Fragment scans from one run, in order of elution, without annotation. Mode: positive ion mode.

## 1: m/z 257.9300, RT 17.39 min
{121.106, 6}|{131.067, 9}|{162.841, 6}|{171.116, 7}|{182.093, 5}|{197.930, 9}|{199.171, 11}|{200.130, 16}|{213.103, 12}|{216.118, 21}|{223.107, 10}|{239.152, 12}|{240.139, 49}|{241.164, 100}.

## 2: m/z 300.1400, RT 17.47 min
{127.027, 7}|{143.069, 9}|{152.036, 18}|{157.176, 7}|{201.048, 10}|{208.240, 13}|{209.086, 7}|{240.142, 24}|{242.141, 27}|{255.046, 23}|{265.225, 9}|{269.188, 7}|{282.227, 35}|{283.130, 100}.

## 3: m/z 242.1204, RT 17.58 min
{80.988, 7}|{99.105, 12}|{120.085, 13}|{135.891, 9}|{142.183, 10}|{154.002, 7}|{158.976, 6}|{181.952, 33}|{183.085, 8}|{185.949, 6}|{197.028, 10}|{200.239, 20}|{224.196, 100}|{225.243, 35}.

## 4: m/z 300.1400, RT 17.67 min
{126.103, 6}|{137.005, 7}|{153.003, 11}|{212.090, 6}|{214.787, 7}|{239.979, 19}|{241.034, 14}|{242.158, 10}|{253.136, 8}|{258.093, 11}|{264.951, 13}|{269.273, 11}|{282.096, 48}|{283.073, 100}.

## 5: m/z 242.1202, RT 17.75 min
{98.108, 7}|{113.090, 9}|{126.068, 7}|{130.003, 7}|{151.094, 6}|{169.171, 17}|{181.186, 7}|{182.031, 60}|{184.062, 13}|{197.165, 14}|{198.040, 9}|{199.970, 20}|{224.169, 100}|{225.175, 45}.

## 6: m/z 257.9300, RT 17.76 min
{111.036, 9}|{138.113, 10}|{151.052, 11}|{194.215, 16}|{198.029, 33}|{198.916, 19}|{201.184, 12}|{213.086, 10}|{215.022, 9}|{216.154, 9}|{222.136, 16}|{239.175, 28}|{240.218, 56}|{241.085, 100}.

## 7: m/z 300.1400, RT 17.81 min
{99.109, 7}|{128.069, 7}|{129.070, 10}|{152.036, 11}|{158.067, 8}|{168.020, 10}|{181.006, 24}|{240.100, 13}|{241.028, 20}|{244.252, 8}|{254.206, 9}|{272.211, 14}|{282.261, 100}|{283.059, 87}.

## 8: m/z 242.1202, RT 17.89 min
{80.978, 16}|{139.154, 7}|{153.090, 6}|{160.108, 6}|{168.067, 8}|{169.091, 10}|{182.106, 48}|{183.044, 10}|{196.142, 15}|{199.248, 6}|{205.180, 13}|{214.168, 12}|{224.134, 100}|{225.172, 45}.

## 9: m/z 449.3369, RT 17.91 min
{295.314, 7}|{335.189, 6}|{361.436, 11}|{362.704, 8}|{365.059, 24}|{389.306, 27}|{391.359, 21}|{403.345, 11}|{407.399, 7}|{408.380, 6}|{413.462, 14}|{431.366, 100}|{432.308, 19}|{440.333, 16}.

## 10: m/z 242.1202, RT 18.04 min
{109.087, 8}|{142.093, 8}|{150.010, 10}|{164.088, 14}|{182.119, 50}|{183.121, 21}|{183.989, 9}|{196.055, 18}|{197.168, 23}|{200.197, 20}|{206.170, 18}|{214.129, 8}|{224.191, 100}|{225.103, 18}.

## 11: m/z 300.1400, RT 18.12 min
{127.906, 9}|{190.060, 22}|{215.091, 9}|{216.117, 7}|{237.117, 9}|{240.038, 25}|{240.993, 9}|{242.052, 6}|{243.069, 11}|{245.145, 12}|{264.321, 12}|{272.289, 7}|{282.106, 32}|{283.177, 100}.

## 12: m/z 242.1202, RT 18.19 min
{81.113, 9}|{125.126, 11}|{135.096, 12}|{162.917, 10}|{164.044, 21}|{169.128, 29}|{170.017, 22}|{181.208, 24}|{182.193, 45}|{184.110, 13}|{199.962, 11}|{212.188, 11}|{224.075, 78}|{225.139, 100}.

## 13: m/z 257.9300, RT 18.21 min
{121.041, 12}|{137.079, 7}|{138.141, 11}|{159.126, 15}|{184.023, 7}|{193.150, 7}|{197.051, 10}|{198.061, 14}|{199.145, 18}|{225.159, 10}|{229.046, 9}|{239.141, 25}|{240.191, 100}|{241.110, 65}.

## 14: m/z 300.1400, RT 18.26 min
{107.089, 11}|{123.090, 10}|{179.122, 12}|{214.883, 10}|{223.928, 14}|{236.009, 12}|{240.038, 12}|{242.070, 15}|{258.198, 39}|{265.206, 36}|{271.180, 11}|{272.218, 10}|{282.268, 99}|{283.208, 100}.

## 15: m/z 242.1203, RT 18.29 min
{110.119, 17}|{123.092, 11}|{138.148, 15}|{144.161, 8}|{156.165, 8}|{161.081, 8}|{169.162, 20}|{182.166, 60}|{183.005, 14}|{185.182, 18}|{199.028, 16}|{206.213, 16}|{214.000, 9}|{224.159, 100}.

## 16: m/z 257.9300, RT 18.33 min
{109.047, 12}|{142.079, 14}|{173.168, 12}|{197.970, 33}|{198.925, 11}|{212.107, 12}|{213.225, 10}|{216.212, 16}|{223.172, 16}|{229.091, 18}|{230.264, 15}|{239.160, 34}|{240.124, 72}|{241.105, 100}.

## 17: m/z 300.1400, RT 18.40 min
{121.995, 14}|{135.110, 11}|{187.067, 8}|{211.051, 9}|{226.027, 16}|{239.109, 15}|{240.131, 25}|{242.024, 13}|{243.099, 7}|{245.093, 8}|{258.093, 17}|{264.091, 13}|{265.194, 16}|{283.155, 100}.

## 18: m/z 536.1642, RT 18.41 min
{147.066, 17}|{149.045, 45}|{167.056, 5}|{221.084, 14}|{223.064, 11}|{239.095, 4}|{281.051, 100}|{299.062, 62}|{326.966, 13}|{341.018, 16}|{344.976, 15}|{359.029, 10}|{415.037, 54}|{503.107, 4}.

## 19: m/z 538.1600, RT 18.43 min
{147.066, 26}|{149.045, 73}|{151.042, 20}|{221.084, 17}|{281.051, 89}|{282.052, 41}|{283.049, 100}|{299.062, 54}|{300.062, 26}|{301.059, 63}|{328.963, 17}|{343.015, 19}|{346.974, 20}|{417.035, 91}.

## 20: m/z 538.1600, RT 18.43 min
{280.987, 10}|{281.999, 6}|{282.992, 13}|{504.200, 4}|{505.033, 46}|{520.224, 12}|{521.052, 100}.

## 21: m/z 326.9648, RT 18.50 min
{133.036, 85}|{155.094, 19}|{177.115, 36}|{181.047, 17}|{197.113, 19}|{221.273, 21}|{239.217, 15}|{249.220, 17}|{251.094, 53}|{265.241, 13}|{267.210, 46}|{268.253, 31}|{308.357, 25}|{309.208, 100}.

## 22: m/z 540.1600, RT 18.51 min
{149.045, 54}|{151.041, 39}|{281.051, 28}|{282.052, 28}|{283.048, 100}|{284.049, 36}|{285.046, 41}|{300.062, 19}|{301.059, 67}|{302.059, 23}|{303.056, 27}|{417.035, 24}|{418.035, 22}|{419.032, 80}.

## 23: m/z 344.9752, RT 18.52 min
{137.046, 16}|{197.043, 30}|{205.262, 10}|{212.942, 17}|{221.274, 13}|{231.227, 15}|{257.207, 9}|{263.057, 100}|{271.040, 39}|{301.056, 8}|{302.911, 11}|{312.980, 13}|{327.278, 38}|{328.212, 13}.

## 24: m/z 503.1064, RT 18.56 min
{147.066, 36}|{149.045, 100}|{167.055, 9}|{221.084, 27}|{239.095, 7}|{281.051, 89}|{299.061, 58}|{326.965, 32}|{341.018, 25}|{344.976, 36}|{359.029, 16}|{415.037, 56}.

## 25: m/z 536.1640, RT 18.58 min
{147.066, 17}|{149.045, 47}|{167.055, 5}|{221.084, 14}|{223.064, 11}|{239.096, 4}|{281.051, 100}|{299.062, 66}|{326.966, 13}|{341.018, 17}|{344.976, 14}|{359.028, 9}|{415.037, 54}|{503.108, 3}.

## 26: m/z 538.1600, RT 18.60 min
{147.066, 24}|{149.045, 78}|{151.042, 21}|{221.084, 18}|{281.051, 86}|{282.051, 43}|{283.048, 100}|{299.061, 59}|{300.062, 26}|{301.059, 64}|{328.962, 18}|{343.015, 19}|{346.974, 18}|{417.034, 88}.

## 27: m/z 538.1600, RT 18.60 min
{281.014, 9}|{282.002, 5}|{283.024, 10}|{505.052, 38}|{521.029, 100}.

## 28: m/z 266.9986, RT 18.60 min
{122.060, 37}|{123.080, 12}|{129.073, 20}|{130.076, 7}|{145.104, 100}|{146.107, 6}|{163.112, 7}|{169.086, 28}|{179.106, 7}|{183.091, 14}|{205.021, 6}|{209.079, 11}|{224.978, 28}|{230.848, 6}.

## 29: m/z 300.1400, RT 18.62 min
{103.106, 8}|{110.988, 6}|{204.863, 6}|{226.878, 10}|{229.247, 17}|{237.183, 6}|{240.126, 35}|{241.077, 13}|{254.252, 5}|{258.112, 21}|{258.768, 9}|{282.025, 77}|{283.137, 100}|{295.885, 5}.

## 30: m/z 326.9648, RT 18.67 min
{98.984, 7}|{105.033, 2}|{109.100, 1}|{123.042, 1}|{137.023, 4}|{137.059, 1}|{153.070, 1}|{197.079, 2}|{215.070, 23}|{223.092, 1}|{233.036, 2}|{249.148, 2}|{311.943, 1}|{326.965, 100}.

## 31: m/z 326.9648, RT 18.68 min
{122.987, 38}|{133.076, 53}|{136.866, 22}|{165.057, 19}|{195.214, 22}|{197.152, 38}|{251.056, 92}|{253.152, 63}|{267.307, 40}|{268.254, 28}|{291.306, 19}|{308.300, 19}|{309.235, 100}|{318.233, 23}.

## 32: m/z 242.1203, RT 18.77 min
{81.004, 8}|{155.842, 9}|{164.110, 12}|{168.140, 15}|{182.104, 67}|{186.088, 8}|{195.953, 34}|{197.015, 9}|{199.980, 48}|{206.151, 15}|{219.089, 18}|{223.170, 13}|{224.162, 100}|{225.129, 38}.

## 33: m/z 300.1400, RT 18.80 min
{122.896, 11}|{123.863, 25}|{135.079, 11}|{168.149, 12}|{208.785, 22}|{226.158, 14}|{227.156, 11}|{240.930, 21}|{242.137, 22}|{258.258, 24}|{263.885, 15}|{282.212, 85}|{283.174, 100}|{283.934, 14}.

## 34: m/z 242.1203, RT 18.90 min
{128.094, 11}|{156.987, 14}|{168.020, 13}|{168.956, 10}|{174.948, 9}|{182.077, 71}|{183.075, 26}|{195.990, 22}|{197.138, 16}|{199.971, 30}|{206.071, 16}|{223.163, 10}|{224.212, 100}|{225.114, 48}.

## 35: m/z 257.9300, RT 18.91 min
{112.003, 7}|{113.135, 11}|{139.828, 7}|{154.965, 6}|{197.224, 8}|{213.224, 15}|{215.097, 12}|{216.098, 9}|{221.065, 11}|{223.149, 32}|{229.258, 8}|{239.263, 39}|{240.018, 51}|{241.082, 100}.

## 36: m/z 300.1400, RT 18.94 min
{95.077, 12}|{98.121, 11}|{99.128, 12}|{141.135, 16}|{167.026, 11}|{209.060, 35}|{218.090, 14}|{240.088, 43}|{240.990, 14}|{244.891, 18}|{259.049, 16}|{265.324, 45}|{282.082, 100}|{283.158, 51}.

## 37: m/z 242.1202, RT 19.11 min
{98.010, 9}|{122.057, 12}|{122.969, 12}|{156.064, 11}|{167.053, 8}|{182.032, 27}|{183.119, 29}|{184.088, 16}|{200.103, 21}|{206.103, 8}|{215.158, 9}|{223.276, 11}|{224.044, 100}|{239.098, 8}.

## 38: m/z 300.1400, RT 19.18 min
{109.957, 11}|{112.091, 10}|{136.033, 10}|{151.114, 11}|{156.120, 9}|{212.204, 9}|{225.197, 8}|{226.132, 10}|{240.113, 43}|{242.229, 13}|{245.107, 30}|{282.108, 100}|{283.185, 57}|{298.208, 20}.

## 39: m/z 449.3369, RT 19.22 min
{95.085, 30}|{98.105, 26}|{109.101, 55}|{113.971, 20}|{123.040, 28}|{123.117, 67}|{180.197, 25}|{181.178, 23}|{328.835, 100}|{354.362, 24}|{387.161, 23}|{387.321, 30}|{432.147, 39}.

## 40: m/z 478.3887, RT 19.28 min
{343.107, 19}|{357.011, 16}|{391.291, 20}|{392.921, 16}|{405.274, 15}|{418.327, 16}|{419.151, 21}|{420.333, 13}|{421.192, 18}|{435.994, 13}|{442.147, 13}|{443.295, 16}|{460.308, 100}|{461.210, 59}.

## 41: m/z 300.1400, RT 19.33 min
{163.058, 9}|{168.214, 17}|{198.940, 15}|{208.167, 11}|{209.059, 8}|{237.071, 10}|{240.285, 25}|{241.004, 11}|{242.114, 9}|{246.232, 10}|{254.178, 14}|{257.875, 9}|{282.229, 56}|{283.149, 100}.

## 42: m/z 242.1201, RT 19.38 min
{59.084, 10}|{137.094, 13}|{140.085, 11}|{163.852, 12}|{179.084, 9}|{182.096, 69}|{183.205, 42}|{184.195, 18}|{200.044, 41}|{205.215, 10}|{207.132, 11}|{210.156, 10}|{224.144, 100}|{225.108, 29}.

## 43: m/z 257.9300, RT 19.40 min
{126.106, 9}|{137.093, 8}|{141.956, 12}|{155.088, 9}|{156.069, 12}|{183.060, 13}|{196.023, 12}|{198.114, 28}|{202.909, 11}|{212.239, 9}|{215.067, 24}|{216.015, 31}|{240.206, 100}|{241.184, 96}.

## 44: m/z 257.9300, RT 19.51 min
{122.049, 6}|{153.135, 9}|{156.861, 7}|{184.072, 10}|{197.202, 9}|{198.223, 15}|{199.087, 9}|{212.163, 23}|{215.233, 14}|{216.149, 15}|{222.132, 9}|{239.275, 14}|{240.241, 30}|{241.228, 100}.

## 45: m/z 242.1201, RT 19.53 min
{137.105, 5}|{157.023, 5}|{160.020, 5}|{169.079, 11}|{173.168, 10}|{182.112, 59}|{184.191, 19}|{196.128, 30}|{197.044, 8}|{198.247, 9}|{199.918, 63}|{207.208, 12}|{224.130, 100}|{225.218, 72}.

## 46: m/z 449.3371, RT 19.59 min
{331.375, 7}|{361.285, 9}|{363.991, 11}|{365.018, 6}|{375.205, 6}|{389.215, 31}|{390.168, 6}|{391.192, 15}|{403.313, 10}|{413.329, 6}|{431.269, 100}|{432.245, 6}|{433.157, 7}|{440.338, 19}.

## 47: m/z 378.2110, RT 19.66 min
{81.042, 8}|{97.031, 18}|{99.032, 14}|{101.040, 7}|{110.988, 10}|{113.059, 12}|{115.026, 11}|{123.000, 21}|{141.045, 16}|{318.158, 22}|{337.040, 15}|{355.031, 11}|{360.083, 100}|{361.167, 25}.

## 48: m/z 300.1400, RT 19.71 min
{108.024, 16}|{110.102, 8}|{133.057, 10}|{152.143, 12}|{169.191, 14}|{241.019, 9}|{242.205, 31}|{246.016, 12}|{253.168, 15}|{254.287, 38}|{265.211, 8}|{268.206, 28}|{282.275, 100}|{283.157, 90}.

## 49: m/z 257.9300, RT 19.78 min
{115.029, 9}|{123.031, 12}|{125.093, 10}|{131.171, 6}|{161.204, 7}|{197.076, 7}|{201.075, 6}|{212.212, 13}|{215.033, 25}|{223.225, 9}|{226.163, 8}|{238.890, 29}|{240.140, 78}|{241.170, 100}.

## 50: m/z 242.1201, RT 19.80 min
{81.104, 11}|{110.133, 13}|{128.040, 10}|{142.078, 10}|{152.150, 15}|{166.143, 11}|{169.082, 10}|{179.164, 10}|{182.016, 83}|{196.097, 24}|{200.064, 43}|{214.222, 10}|{224.174, 100}|{225.244, 47}.

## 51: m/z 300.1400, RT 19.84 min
{127.093, 16}|{139.059, 38}|{146.099, 22}|{167.923, 61}|{177.929, 23}|{197.099, 15}|{237.187, 64}|{240.082, 30}|{241.268, 31}|{254.287, 16}|{258.121, 35}|{282.348, 91}|{283.277, 100}|{298.030, 19}.

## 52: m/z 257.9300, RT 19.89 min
{100.130, 10}|{128.061, 11}|{133.007, 12}|{197.124, 21}|{198.156, 29}|{199.008, 10}|{200.097, 16}|{212.925, 26}|{216.272, 12}|{223.231, 16}|{230.998, 11}|{239.302, 38}|{241.253, 100}|{243.239, 15}.

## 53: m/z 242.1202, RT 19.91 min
{81.036, 17}|{111.054, 11}|{169.039, 14}|{179.027, 8}|{181.119, 23}|{182.135, 100}|{183.194, 43}|{197.174, 14}|{199.086, 13}|{200.068, 27}|{205.217, 22}|{214.194, 19}|{224.221, 96}|{225.175, 61}.

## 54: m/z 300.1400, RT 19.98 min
{106.063, 36}|{113.908, 16}|{168.061, 27}|{182.052, 12}|{190.158, 23}|{212.899, 14}|{225.185, 24}|{240.102, 47}|{242.126, 60}|{254.189, 13}|{265.112, 14}|{268.168, 21}|{282.214, 60}|{283.153, 100}.

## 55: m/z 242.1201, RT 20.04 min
{139.023, 6}|{140.106, 7}|{154.096, 7}|{168.128, 7}|{169.164, 8}|{181.007, 9}|{182.055, 67}|{183.067, 6}|{184.056, 5}|{199.169, 9}|{200.131, 21}|{210.767, 16}|{224.188, 100}|{225.130, 41}.

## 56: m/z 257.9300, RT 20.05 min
{109.009, 14}|{129.021, 7}|{137.150, 11}|{154.866, 9}|{168.212, 9}|{180.184, 13}|{211.120, 7}|{213.148, 9}|{216.927, 14}|{222.144, 18}|{223.140, 14}|{239.109, 16}|{240.141, 48}|{241.170, 100}.

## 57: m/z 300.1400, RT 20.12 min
{97.027, 23}|{114.123, 14}|{125.975, 10}|{142.012, 9}|{159.012, 22}|{236.870, 20}|{239.913, 30}|{240.800, 25}|{241.972, 15}|{243.196, 28}|{254.205, 17}|{258.108, 9}|{282.194, 91}|{283.190, 100}.

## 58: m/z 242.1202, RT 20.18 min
{109.082, 13}|{136.818, 20}|{166.129, 10}|{169.111, 20}|{170.064, 13}|{178.187, 13}|{182.041, 65}|{183.104, 18}|{196.154, 44}|{200.190, 23}|{206.181, 9}|{208.229, 10}|{224.108, 100}|{225.152, 63}.

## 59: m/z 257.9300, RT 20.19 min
{128.150, 16}|{138.152, 13}|{143.183, 12}|{171.122, 14}|{187.199, 14}|{197.200, 51}|{198.021, 18}|{198.877, 12}|{213.158, 29}|{216.215, 12}|{223.088, 14}|{239.057, 61}|{240.202, 69}|{241.079, 100}.

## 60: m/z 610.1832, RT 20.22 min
{147.066, 5}|{149.045, 14}|{221.085, 32}|{239.095, 9}|{266.999, 12}|{281.051, 20}|{285.010, 19}|{299.062, 13}|{344.977, 3}|{355.070, 100}|{400.985, 16}|{415.037, 11}|{418.996, 4}.

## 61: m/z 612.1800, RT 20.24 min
{149.045, 23}|{221.084, 39}|{223.081, 14}|{266.999, 12}|{281.051, 19}|{283.048, 15}|{285.010, 18}|{287.007, 15}|{299.061, 11}|{355.070, 64}|{356.070, 45}|{357.067, 100}|{402.982, 19}|{417.035, 12}.

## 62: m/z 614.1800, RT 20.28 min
{149.045, 18}|{221.085, 25}|{222.085, 12}|{223.081, 25}|{283.048, 19}|{287.007, 18}|{301.059, 12}|{355.070, 21}|{356.071, 28}|{357.068, 100}|{358.068, 48}|{359.065, 55}|{402.982, 13}|{404.980, 14}.

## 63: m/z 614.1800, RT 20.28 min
{223.065, 5}|{283.072, 4}|{355.060, 20}|{356.062, 28}|{357.032, 100}|{358.030, 49}|{359.029, 67}|{373.093, 6}|{375.156, 3}|{581.162, 11}|{597.172, 11}.

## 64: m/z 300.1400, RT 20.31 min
{113.885, 13}|{124.013, 18}|{168.028, 15}|{194.065, 27}|{199.098, 24}|{240.282, 11}|{241.099, 14}|{243.173, 11}|{245.092, 18}|{254.135, 25}|{265.203, 10}|{272.221, 11}|{282.143, 100}|{283.102, 65}.

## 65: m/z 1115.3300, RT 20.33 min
{351.153, 48}|{404.935, 45}|{414.144, 36}|{713.807, 39}|{920.731, 47}|{1000.953, 44}|{1028.043, 49}|{1030.192, 79}|{1041.782, 55}|{1054.886, 57}|{1071.411, 42}|{1079.633, 81}|{1096.754, 63}|{1097.718, 100}.

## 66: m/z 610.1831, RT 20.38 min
{147.066, 5}|{149.045, 14}|{221.084, 31}|{239.095, 9}|{266.999, 12}|{281.051, 21}|{285.010, 19}|{299.062, 13}|{344.977, 3}|{355.070, 100}|{400.984, 15}|{415.037, 11}|{418.995, 4}.

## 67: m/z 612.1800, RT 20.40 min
{149.045, 25}|{221.084, 33}|{223.080, 14}|{266.999, 11}|{281.051, 18}|{283.048, 14}|{285.010, 18}|{287.007, 13}|{299.062, 11}|{355.070, 61}|{356.070, 39}|{357.067, 100}|{402.982, 19}|{417.034, 14}.

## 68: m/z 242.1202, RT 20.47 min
{120.099, 9}|{130.171, 11}|{169.146, 12}|{179.188, 13}|{182.050, 97}|{183.025, 21}|{184.165, 10}|{196.187, 16}|{199.886, 37}|{206.188, 34}|{214.007, 14}|{214.864, 19}|{224.167, 83}|{225.102, 100}.

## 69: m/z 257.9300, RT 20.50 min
{112.022, 6}|{121.838, 5}|{156.035, 6}|{183.006, 8}|{185.110, 6}|{196.062, 5}|{198.090, 10}|{201.119, 8}|{212.139, 11}|{213.210, 5}|{216.155, 6}|{239.030, 26}|{240.084, 49}|{241.078, 100}.

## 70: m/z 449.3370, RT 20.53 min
{109.101, 100}|{123.042, 55}|{123.117, 98}|{128.953, 47}|{153.127, 46}|{251.216, 36}|{265.743, 44}|{275.025, 45}|{277.140, 54}|{328.834, 62}|{375.698, 37}|{389.172, 38}|{431.350, 62}.

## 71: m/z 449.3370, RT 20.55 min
{122.958, 7}|{334.987, 5}|{349.076, 5}|{361.203, 15}|{364.928, 5}|{375.270, 6}|{389.187, 28}|{391.054, 17}|{403.286, 7}|{405.239, 8}|{413.360, 11}|{431.258, 100}|{432.174, 21}|{440.381, 14}.

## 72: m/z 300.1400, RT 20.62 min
{123.113, 6}|{166.071, 7}|{168.140, 8}|{207.224, 10}|{226.176, 10}|{239.736, 27}|{242.091, 9}|{243.005, 6}|{260.244, 11}|{265.199, 7}|{268.194, 6}|{282.136, 19}|{283.146, 100}|{283.758, 7}.

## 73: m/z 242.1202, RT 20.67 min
{80.997, 16}|{109.149, 9}|{123.117, 10}|{125.103, 8}|{138.010, 10}|{142.040, 7}|{155.059, 8}|{171.188, 13}|{182.143, 36}|{184.140, 14}|{200.046, 22}|{206.237, 20}|{224.279, 100}|{225.117, 57}.

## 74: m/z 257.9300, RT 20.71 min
{169.074, 11}|{179.938, 17}|{181.167, 17}|{196.988, 23}|{198.107, 17}|{212.185, 19}|{213.149, 15}|{216.275, 13}|{222.150, 9}|{223.070, 22}|{229.229, 10}|{239.201, 32}|{240.231, 79}|{241.112, 100}.

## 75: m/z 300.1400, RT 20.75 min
{144.167, 9}|{153.069, 22}|{167.966, 11}|{195.211, 12}|{211.828, 13}|{214.255, 12}|{227.042, 15}|{240.083, 87}|{241.033, 49}|{253.927, 25}|{256.856, 13}|{258.115, 41}|{282.329, 98}|{283.114, 100}.

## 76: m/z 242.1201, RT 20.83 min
{80.875, 12}|{124.026, 9}|{128.117, 12}|{138.101, 10}|{169.057, 21}|{182.073, 93}|{184.173, 15}|{189.048, 9}|{196.050, 21}|{200.149, 25}|{201.174, 11}|{223.969, 100}|{225.238, 64}|{227.082, 10}.

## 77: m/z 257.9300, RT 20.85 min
{100.059, 9}|{108.914, 9}|{110.992, 7}|{138.058, 8}|{151.026, 7}|{196.926, 13}|{198.097, 11}|{212.088, 7}|{213.171, 17}|{216.168, 10}|{217.210, 7}|{239.247, 19}|{240.134, 58}|{241.221, 100}.

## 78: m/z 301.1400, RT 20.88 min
{97.040, 10}|{114.120, 6}|{173.065, 9}|{177.183, 7}|{201.255, 6}|{215.990, 8}|{240.180, 100}|{240.950, 24}|{245.142, 43}|{255.283, 7}|{269.159, 5}|{282.261, 7}|{283.201, 39}|{284.218, 16}.

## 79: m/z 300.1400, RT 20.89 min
{108.124, 13}|{109.018, 17}|{122.929, 14}|{212.139, 25}|{222.279, 12}|{223.209, 31}|{224.980, 11}|{250.092, 25}|{255.158, 19}|{264.332, 15}|{265.205, 13}|{272.056, 14}|{282.282, 100}|{283.184, 93}.

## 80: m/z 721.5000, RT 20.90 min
{115.885, 45}|{117.925, 47}|{137.058, 48}|{138.006, 45}|{181.083, 67}|{283.267, 45}|{357.147, 88}|{371.163, 100}|{427.271, 44}|{470.248, 44}|{549.310, 48}|{569.967, 49}|{605.373, 79}|{661.434, 97}.

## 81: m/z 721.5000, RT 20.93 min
{403.280, 22}|{559.416, 17}|{591.278, 35}|{633.464, 16}|{636.187, 42}|{636.982, 19}|{645.234, 20}|{661.316, 100}|{663.412, 30}|{685.464, 30}|{694.429, 28}|{702.420, 34}|{703.486, 74}|{704.550, 54}.

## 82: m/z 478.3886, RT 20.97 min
{297.243, 24}|{343.155, 18}|{347.191, 25}|{393.981, 14}|{404.224, 14}|{405.262, 20}|{418.266, 31}|{419.147, 52}|{420.107, 19}|{423.188, 17}|{432.493, 14}|{443.097, 28}|{460.285, 100}|{461.297, 65}.

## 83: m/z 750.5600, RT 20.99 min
{607.283, 7}|{663.347, 100}|{664.867, 23}|{665.640, 13}|{669.831, 8}|{676.519, 7}|{689.620, 7}|{690.497, 16}|{692.406, 23}|{706.153, 11}|{714.733, 10}|{715.666, 9}|{732.413, 49}|{733.593, 23}.

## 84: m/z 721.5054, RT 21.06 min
{284.117, 36}|{325.294, 18}|{417.179, 17}|{558.528, 26}|{608.762, 20}|{636.575, 72}|{637.276, 53}|{661.438, 90}|{663.407, 48}|{665.133, 29}|{685.512, 55}|{694.812, 24}|{703.343, 100}|{704.716, 24}.

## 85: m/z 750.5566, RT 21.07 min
{506.183, 6}|{607.461, 7}|{662.600, 7}|{663.523, 100}|{664.821, 6}|{669.624, 6}|{690.582, 8}|{692.393, 8}|{709.479, 6}|{714.356, 8}|{715.509, 12}|{723.602, 11}|{732.662, 14}|{733.606, 9}.

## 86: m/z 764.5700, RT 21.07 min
{102.127, 100}.

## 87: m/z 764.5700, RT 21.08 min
{628.970, 15}|{632.542, 7}|{634.536, 10}|{679.146, 30}|{679.958, 9}|{704.454, 19}|{706.303, 14}|{711.457, 10}|{719.291, 14}|{729.672, 29}|{745.698, 31}|{746.520, 100}|{747.406, 44}|{748.314, 21}.

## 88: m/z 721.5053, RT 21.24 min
{283.323, 13}|{407.279, 12}|{531.351, 14}|{591.238, 17}|{621.806, 12}|{636.646, 32}|{647.373, 13}|{661.194, 100}|{663.094, 13}|{691.238, 23}|{702.727, 39}|{703.587, 42}|{704.584, 39}|{712.562, 25}.

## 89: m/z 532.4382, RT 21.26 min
{274.179, 4}|{291.204, 4}|{345.241, 7}|{346.141, 6}|{371.064, 4}|{472.119, 3}|{473.163, 4}|{514.545, 30}|{515.314, 100}.

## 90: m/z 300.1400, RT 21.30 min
{139.134, 9}|{166.111, 8}|{177.082, 20}|{193.187, 12}|{198.166, 10}|{218.216, 20}|{222.247, 10}|{226.238, 10}|{227.259, 9}|{240.984, 15}|{243.192, 11}|{258.188, 12}|{282.259, 50}|{283.201, 100}.

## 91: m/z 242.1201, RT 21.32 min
{128.127, 9}|{141.115, 6}|{155.918, 13}|{169.116, 21}|{182.196, 39}|{183.106, 14}|{184.066, 14}|{189.106, 8}|{200.127, 11}|{206.231, 28}|{214.101, 8}|{215.245, 6}|{224.088, 100}|{225.178, 45}.

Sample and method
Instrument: LTQ Velos ETD
Run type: blank
Method: LC-MS/MS lipidomics, positive mode
Data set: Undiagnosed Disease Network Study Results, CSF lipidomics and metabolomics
